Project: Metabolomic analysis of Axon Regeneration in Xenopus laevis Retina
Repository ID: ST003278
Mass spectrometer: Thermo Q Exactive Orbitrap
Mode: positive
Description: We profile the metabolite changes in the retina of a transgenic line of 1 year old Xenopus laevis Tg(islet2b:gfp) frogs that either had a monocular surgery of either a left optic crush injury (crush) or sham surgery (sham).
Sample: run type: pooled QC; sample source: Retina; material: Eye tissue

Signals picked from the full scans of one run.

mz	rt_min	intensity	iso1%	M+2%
277.1136	2.59	8.9e5	-	-
261.1305	2.59	8.5e5	-	-
305.1565	2.59	8.4e5	-	-
217.1044	2.59	8.1e5	-	-
86.0969	2.59	8.1e5	-	-
348.3255	2.59	8.1e5	22	-
79.9903	2.59	8.0e5	-	-
337.1458	2.59	7.9e5	-	-
557.1786	2.59	7.6e5	41	-
342.1012	2.59	6.5e5	-	-
233.2009	2.59	5.4e5	-	-
349.1827	2.59	5.2e5	-	-
279.0837	2.59	5.2e5	-	-
318.2786	2.59	4.9e5	22	-
331.2085	2.59	4.9e5	-	-
215.1252	2.59	4.6e5	-	-
146.1174	2.59	4.6e5	-	-
359.2219	2.59	4.3e5	-	-
127.1230	2.59	4.3e5	-	-
312.2891	2.59	4.3e5	17	-
374.3411	2.59	4.0e5	-	-
393.2087	2.59	3.9e5	-	-
301.0747	2.59	3.6e5	-	-
173.0783	2.59	3.3e5	-	-
330.3150	2.59	3.2e5	-	-
313.1980	2.59	3.2e5	-	-
270.2788	2.59	3.1e5	-	-
319.2950	2.59	2.9e5	-	-
371.0917	2.59	2.8e5	-	-
320.2943	2.59	2.8e5	-	-
365.1566	2.59	2.6e5	-	-
91.0546	2.59	2.5e5	-	-
277.1045	2.59	2.5e5	-	-
338.2602	2.59	2.4e5	-	-
594.2968	2.59	2.4e5	47	-
284.3393	2.59	2.2e5	-	-
409.1827	2.59	2.2e5	-	-
576.4320	2.59	2.2e5	-	-
376.3568	2.59	2.1e5	33	-
158.1538	2.59	2.0e5	-	-
321.1304	2.59	2.0e5	-	-
453.2089	2.59	1.9e5	-	-
400.3051	2.59	1.9e5	-	-
172.1694	2.59	1.9e5	-	-
271.1512	2.59	1.8e5	-	-
493.3128	2.59	1.8e5	-	-
405.0527	2.59	1.7e5	-	-
228.2319	2.59	1.7e5	-	-
302.2839	2.59	1.7e5	-	-
144.1382	2.59	1.6e5	-	-
332.2708	2.59	1.5e5	-	-
214.2162	2.59	1.5e5	-	-
362.3684	2.59	1.5e5	-	-
309.2460	2.59	1.4e5	-	-
272.2943	2.59	1.4e5	-	-
186.1850	2.59	1.4e5	-	-
242.2474	2.59	1.4e5	-	-
71.0821	2.59	1.3e5	-	-
571.2999	2.59	1.3e5	-	-
577.4130	2.59	1.3e5	-	-
481.2611	2.59	1.1e5	-	-
525.2873	2.59	9.2e4	-	-
295.0784	2.59	8.8e4	-	-
229.2716	2.59	8.5e4	-	-
587.1157	2.59	8.2e4	-	-
284.2943	2.59	7.9e4	-	-
360.2890	2.59	7.7e4	-	-
358.3463	2.59	7.6e4	-	-
254.1593	2.59	7.5e4	-	-
468.3888	2.59	7.5e4	-	-
83.0681	2.63	7.5e4	-	-
114.0663	2.65	7.8e4	-	-
182.1034	2.66	1.1e6	-	-
284.3272	2.72	6.1e5	-	-
91.0543	2.72	1.5e5	-	-
327.1333	2.72	7.5e4	-	-
122.0812	2.75	9.2e4	-	-
84.0579	2.77	5.6e5	-	-
346.3097	2.79	1.3e6	25	-
272.2578	2.79	1.2e6	18	-
344.2272	2.79	1.1e6	-	-
282.3150	2.79	1.0e6	25	-
388.2533	2.79	1.0e6	14	-
273.1667	2.79	9.3e5	-	-
348.3254	2.79	9.1e5	30	-
353.1446	2.79	8.7e5	36	-
180.0587	2.79	8.3e5	-	-
298.3462	2.79	7.8e5	-	-
312.3618	2.79	7.6e5	25	-
432.2795	2.79	6.8e5	23	-
277.1135	2.79	6.7e5	21	-
864.5521	2.79	6.3e5	-	-
233.2008	2.79	6.1e5	-	-
326.3775	2.79	6.1e5	22	-
133.0759	2.79	5.9e5	-	-
340.3931	2.79	5.9e5	-	-
476.3057	2.79	5.3e5	21	-
318.2785	2.79	5.1e5	-	-
217.1043	2.79	4.9e5	-	-
866.5688	2.79	4.9e5	-	-
282.1906	2.79	4.9e5	-	-
270.3149	2.79	4.8e5	23	-
305.1564	2.79	4.4e5	-	-
316.3204	2.79	4.3e5	18	-
620.4358	2.79	4.1e5	-	-
261.1303	2.79	3.9e5	-	-
330.1992	2.79	3.6e5	-	-
444.3311	2.79	3.6e5	23	-
664.4618	2.79	3.5e5	-	-
320.2942	2.79	3.5e5	-	-
270.2787	2.79	3.4e5	-	-
374.3410	2.79	3.4e5	-	-
312.2890	2.79	3.3e5	-	-
349.1826	2.79	3.3e5	-	-
146.1174	2.79	3.3e5	-	-
366.2915	2.79	3.3e5	24	-
296.2942	2.79	3.2e5	-	-
354.4087	2.79	3.0e5	-	-
374.2617	2.79	2.9e5	-	-
295.0877	2.79	2.9e5	-	-
360.2372	2.79	2.8e5	-	-
338.2601	2.79	2.7e5	-	-
175.0014	2.79	2.7e5	-	-
331.2085	2.79	2.7e5	-	-
330.3148	2.79	2.3e5	-	-
562.4162	2.79	2.2e5	-	-
239.1484	2.79	2.1e5	-	-
371.0916	2.79	2.1e5	-	-
564.3580	2.79	2.1e5	-	-
775.5454	2.79	2.0e5	-	-
708.4881	2.79	2.0e5	-	-
220.2056	2.79	1.8e5	-	-
376.3567	2.79	1.8e5	-	-
332.2707	2.79	1.8e5	-	-
328.2322	2.79	1.8e5	-	-
362.3684	2.79	1.8e5	-	-
218.1901	2.79	1.7e5	-	-
577.4128	2.79	1.6e5	-	-
365.1567	2.79	1.6e5	-	-
393.2087	2.79	1.6e5	-	-
167.1541	2.79	1.5e5	-	-
144.1381	2.79	1.5e5	-	-
414.3359	2.79	1.5e5	-	-
590.4252	2.79	1.5e5	-	-
301.2045	2.79	1.5e5	-	-
214.2525	2.79	1.4e5	-	-
742.4490	2.79	1.3e5	-	-
360.2889	2.79	1.3e5	-	-
784.4893	2.79	1.3e5	-	-
179.0635	2.79	1.3e5	-	-
167.0925	2.79	1.3e5	-	-
310.2217	2.79	1.2e5	-	-
254.2838	2.79	1.2e5	-	-
155.0691	2.79	1.1e5	-	-
93.1694	2.79	1.1e5	-	-
752.5151	2.79	1.1e5	-	-
372.2428	2.79	1.1e5	-	-
568.3411	2.79	1.0e5	-	-
567.3478	2.79	1.0e5	-	-
277.1045	2.79	9.6e4	-	-
358.2271	2.79	9.6e4	-	-
527.0796	2.79	9.4e4	-	-
678.4776	2.79	9.0e4	-	-
389.2443	2.79	8.8e4	-	-
342.3725	2.79	8.8e4	-	-
206.1900	2.79	8.6e4	-	-
286.0641	2.79	8.6e4	-	-
811.5084	2.79	7.9e4	-	-
641.3650	2.79	7.6e4	-	-
93.0571	2.79	7.2e4	-	-
597.1306	2.79	7.1e4	-	-
512.0881	2.79	6.9e4	-	-
159.0275	2.80	3.7e5	-	-
242.2837	2.80	2.6e5	-	-
200.0540	2.80	2.0e5	-	-
92.9457	2.80	1.7e5	-	-
252.1437	2.80	1.4e5	-	-
796.5402	2.80	7.8e4	-	-
285.3275	2.82	2.1e5	-	-
437.2350	2.82	1.3e5	-	-
279.0866	2.82	9.0e4	-	-
342.3361	2.82	7.5e4	-	-
867.5717	2.84	2.3e5	41	-
810.5054	2.84	1.6e5	-	-
183.1004	2.84	1.1e5	-	-
93.1697	2.84	1.1e5	-	-
107.0606	2.84	9.3e4	-	-
279.0644	2.84	8.2e4	-	-
138.0427	2.86	3.8e5	-	-
748.5264	2.86	3.7e5	46	-
388.2409	2.86	3.7e5	-	-
865.5555	2.86	3.4e5	-	-
774.5420	2.86	3.2e5	-	-
179.0754	2.86	2.8e5	-	-
812.5217	2.86	2.3e5	59	-
776.5582	2.86	1.3e5	57	-
814.5372	2.86	1.3e5	78	-
341.3964	2.86	1.1e5	-	-
554.9045	2.86	9.5e4	-	-
722.5099	2.86	7.5e4	-	-
460.2684	2.87	4.3e5	32	-
432.2373	2.87	2.1e5	-	-
762.5057	2.87	1.9e5	69	-
284.3405	2.87	1.5e5	-	-
564.8889	2.87	8.8e4	-	-
790.5370	2.89	1.0e6	44	-
72.0814	2.89	4.8e5	-	-
155.0754	2.89	2.8e5	-	-
788.5216	2.89	2.2e5	48	-
273.0838	2.89	1.9e5	-	-
794.5581	2.89	1.4e5	-	-
327.1333	2.89	1.1e5	-	-
786.5056	2.89	1.0e5	55	-
444.3077	2.89	6.7e4	-	-
765.5246	2.91	4.2e5	-	-
79.0422	2.91	1.4e5	-	-
111.0555	2.91	1.1e5	-	-
260.0624	2.91	7.9e4	-	-
768.5532	2.93	1.2e5	-	-
208.1540	2.94	8.8e4	-	-
95.0622	2.94	8.3e4	-	-
792.5531	2.96	1.0e6	48	-
766.5380	2.96	2.5e5	56	-
738.5057	2.96	1.9e5	48	-
314.3409	2.96	1.6e5	-	-
528.3287	2.96	1.6e5	-	-
344.2425	2.96	1.3e5	-	-
750.5430	2.96	1.3e5	-	-
83.0639	2.96	1.3e5	-	-
139.0499	2.96	8.3e4	-	-
367.2835	2.96	8.3e4	-	-
96.0560	2.98	3.9e5	-	-
156.1381	2.98	2.4e5	-	-
85.0675	2.98	1.2e5	-	-
75.0940	2.98	8.4e4	-	-
113.0711	3.00	7.8e4	-	-
751.5451	3.01	7.1e4	-	-
764.5213	3.03	8.7e5	-	-
452.2666	3.03	3.6e5	-	-
430.3883	3.03	2.1e5	-	-
362.3045	3.03	1.3e5	-	-
403.1926	3.03	1.3e5	-	-
356.2786	3.03	9.1e4	-	-
502.3726	3.03	8.1e4	-	-
125.1073	3.05	1.1e6	9	-
228.2682	3.05	9.3e5	16	-
299.3131	3.05	8.3e5	-	-
286.3098	3.05	8.0e5	18	-
288.2891	3.05	7.8e5	18	-
124.0869	3.05	7.6e5	-	-
278.0666	3.05	6.9e5	-	-
314.3046	3.05	6.9e5	-	-
285.2895	3.05	5.7e5	-	-
301.3288	3.05	5.3e5	-	-
428.3726	3.05	3.7e5	-	-
196.2057	3.05	3.6e5	-	-
155.1176	3.05	3.0e5	-	-
195.1489	3.05	3.0e5	23	-
212.1430	3.05	2.8e5	-	-
236.1503	3.05	2.4e5	-	-
564.3955	3.05	2.4e5	42	-
233.1743	3.05	2.3e5	-	-
227.1538	3.05	1.7e5	-	-
244.2631	3.05	1.6e5	-	-
210.1346	3.05	1.4e5	-	-
272.2942	3.05	1.4e5	-	-
124.0761	3.05	1.1e5	-	-
506.3537	3.05	9.6e4	-	-
234.2042	3.05	9.4e4	-	-
362.3685	3.05	7.3e4	-	-
178.1224	3.05	6.7e4	-	-
271.2738	3.07	8.9e5	-	-
258.2786	3.07	6.1e5	15	-
230.2474	3.07	3.9e5	-	-
402.3570	3.07	3.8e5	32	-
408.2443	3.07	3.1e5	-	-
285.3275	3.07	2.9e5	-	-
304.2476	3.07	2.2e5	-	-
536.3642	3.07	2.2e5	-	-
300.3083	3.07	2.1e5	-	-
635.3657	3.07	1.9e5	-	-
336.2736	3.07	1.8e5	-	-
229.2352	3.07	1.3e5	-	-
621.4389	3.07	1.3e5	-	-
368.2884	3.07	1.1e5	-	-
99.0556	3.07	1.0e5	-	-
590.4252	3.07	9.9e4	-	-
652.4100	3.07	9.5e4	-	-
882.5666	3.07	9.4e4	-	-
338.1662	3.07	9.4e4	-	-
327.3808	3.07	9.3e4	-	-
178.1588	3.07	9.1e4	-	-
203.1388	3.07	8.6e4	-	-
457.2933	3.07	8.3e4	-	-
361.1456	3.07	8.1e4	-	-
482.4042	3.07	8.0e4	-	-
323.2979	3.07	8.0e4	-	-
110.0715	3.07	7.7e4	-	-
603.2393	3.07	7.6e4	-	-
384.3464	3.07	7.6e4	-	-
196.1442	3.07	7.3e4	-	-
71.0246	3.08	6.7e5	-	-
101.1076	3.08	1.6e5	-	-
460.2756	3.08	1.2e5	-	-
337.3135	3.08	8.0e4	-	-
223.1730	3.08	7.3e4	-	-
284.3230	3.10	3.5e5	-	-
286.2734	3.10	9.7e4	-	-
351.3292	3.10	7.7e4	-	-
388.0897	3.10	7.3e4	-	-
353.1850	3.12	7.7e5	-	-
199.1802	3.12	1.4e5	-	-
350.1661	3.12	1.3e5	-	-
508.3330	3.12	1.1e5	-	-
108.0684	3.12	1.1e5	-	-
378.3570	3.12	8.6e4	-	-
256.0246	3.12	7.3e4	-	-
228.2318	3.14	1.0e6	-	-
299.3051	3.14	8.9e5	-	-
182.1901	3.14	6.6e5	14	-
313.3206	3.14	6.3e5	29	-
599.3890	3.14	5.7e5	32	-
250.2008	3.14	5.4e5	16	-
127.1230	3.14	4.5e5	-	-
139.1228	3.14	4.4e5	-	-
120.0557	3.14	3.8e5	-	-
360.2372	3.14	2.4e5	-	-
193.1333	3.14	2.3e5	-	-
369.3832	3.14	2.2e5	-	-
148.0966	3.14	2.1e5	-	-
379.2006	3.14	2.1e5	-	-
334.2864	3.14	1.9e5	-	-
252.1881	3.14	1.8e5	-	-
272.2771	3.14	1.7e5	-	-
198.1274	3.14	1.5e5	-	-
200.2369	3.14	1.5e5	-	-
244.2267	3.14	1.5e5	-	-
291.2158	3.14	1.4e5	-	-
315.3080	3.14	1.2e5	-	-
286.2929	3.14	1.2e5	-	-
634.4513	3.14	1.1e5	-	-
169.1697	3.14	1.1e5	-	-
274.2735	3.14	1.1e5	-	-
409.2477	3.14	8.1e4	-	-
192.1227	3.14	6.8e4	-	-
136.0504	3.15	4.7e5	-	-
278.5683	3.15	3.5e5	-	-
208.1693	3.15	1.5e5	-	-
250.1041	3.15	1.5e5	-	-
252.0192	3.15	9.5e4	-	-
138.0911	3.15	9.5e4	-	-
205.1432	3.15	8.9e4	-	-
122.0812	3.15	8.5e4	-	-
734.5580	3.17	9.0e5	-	-
784.5845	3.17	5.7e5	-	-
756.5527	3.17	5.7e5	43	-
82.0423	3.17	1.3e5	-	-
94.0655	3.17	1.2e5	-	-
350.2054	3.19	9.0e4	-	-
906.5989	3.20	6.2e5	61	-
83.0682	3.20	2.3e5	-	-
378.3028	3.20	8.1e4	-	-
908.6152	3.22	4.4e5	62	21
346.2217	3.22	3.2e5	25	-
97.6175	3.22	2.4e5	-	-
89.7290	3.22	1.7e5	-	-
151.0963	3.22	1.6e5	-	-
149.1170	3.22	1.5e5	-	-
106.0528	3.22	9.6e4	-	-
852.5520	3.24	8.4e5	61	-
854.5684	3.24	8.2e5	62	-
184.0452	3.24	4.0e5	-	-
278.5683	3.24	2.3e5	-	-
143.0813	3.24	1.8e5	-	-
802.5365	3.24	1.5e5	-	-
97.7290	3.24	1.2e5	-	-
188.1642	3.24	1.2e5	-	-
97.8415	3.24	1.0e5	-	-
212.2005	3.24	7.3e4	-	-
859.6022	3.24	7.1e4	-	-
107.0705	3.24	7.0e4	-	-
808.5745	3.26	1.0e6	-	-
836.6048	3.26	9.2e5	-	-
830.5682	3.26	5.3e5	59	-
818.6044	3.26	3.9e5	52	-
92.7322	3.26	2.8e5	-	-
828.5522	3.26	2.4e5	64	-
826.5366	3.26	1.6e5	61	-
142.1225	3.26	1.6e5	-	-
818.5685	3.26	1.5e5	-	-
92.8436	3.26	1.4e5	-	-
89.3937	3.26	1.4e5	-	-
820.5842	3.26	1.3e5	-	-
92.5082	3.26	1.2e5	-	-
793.5924	3.27	2.2e5	-	-
194.1537	3.27	1.8e5	-	-
795.6080	3.27	9.1e4	-	-
136.1119	3.29	6.2e5	-	-
124.0825	3.29	4.7e5	-	-
198.1849	3.29	2.7e5	-	-
